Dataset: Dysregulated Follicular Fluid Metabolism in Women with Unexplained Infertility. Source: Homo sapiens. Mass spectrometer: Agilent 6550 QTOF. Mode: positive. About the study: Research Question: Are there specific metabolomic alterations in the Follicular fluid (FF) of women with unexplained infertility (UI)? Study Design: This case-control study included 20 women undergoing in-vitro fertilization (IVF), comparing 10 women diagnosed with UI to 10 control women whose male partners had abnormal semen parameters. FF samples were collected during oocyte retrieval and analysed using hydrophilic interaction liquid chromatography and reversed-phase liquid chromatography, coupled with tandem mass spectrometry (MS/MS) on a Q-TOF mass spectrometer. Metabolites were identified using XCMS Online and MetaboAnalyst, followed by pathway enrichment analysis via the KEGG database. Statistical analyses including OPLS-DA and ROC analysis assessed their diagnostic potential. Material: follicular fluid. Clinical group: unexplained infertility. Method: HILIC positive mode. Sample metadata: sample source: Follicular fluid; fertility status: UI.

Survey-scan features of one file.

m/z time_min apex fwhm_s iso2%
778.566 4.39 4.6e3 14 -
795.598 4.39 3.9e3 14 -
797.524 4.39 2.1e3 34 -
798.532 4.39 2.1e3 12 -
697.519 4.43 7.0e3 18 -
713.493 4.43 6.3e3 15 -
627.528 4.43 6.2e3 12 -
790.529 4.43 4.8e3 12 -
281.103 4.49 7.0e3 20 -
603.528 4.49 5.7e3 12 -
700.524 4.49 4.2e3 12 -
645.490 4.49 3.5e3 12 -
824.548 4.49 2.2e3 20 -
820.517 4.49 2.1e3 18 -
822.531 4.49 1.9e3 14 -
577.385 4.49 1.8e3 27 -
170.059 4.54 7.0e3 18 -
592.464 4.54 6.6e3 13 -
117.056 4.54 6.5e3 16 -
143.072 4.54 6.1e3 16 -
115.053 4.54 5.5e3 25 -
716.409 4.54 4.8e3 21 -
590.447 4.54 4.6e3 13 -
260.183 4.54 4.5e3 16 -
738.393 4.54 3.8e3 12 -
268.261 4.54 2.8e3 44 -
551.325 4.54 2.6e3 21 -
598.378 4.54 2.6e3 14 -
604.307 4.54 2.5e3 16 -
525.190 4.59 6.5e3 91 -
528.339 4.59 6.3e3 20 -
582.418 4.59 5.2e3 16 -
536.363 4.59 5.0e3 16 -
527.336 4.59 5.0e3 81 -
503.250 4.59 4.4e3 16 -
742.470 4.59 3.7e3 13 -
569.216 4.59 3.2e3 50 -
532.332 4.66 3.1e3 32 -
532.276 4.71 6.5e3 17 -
313.271 4.71 4.0e3 13 -
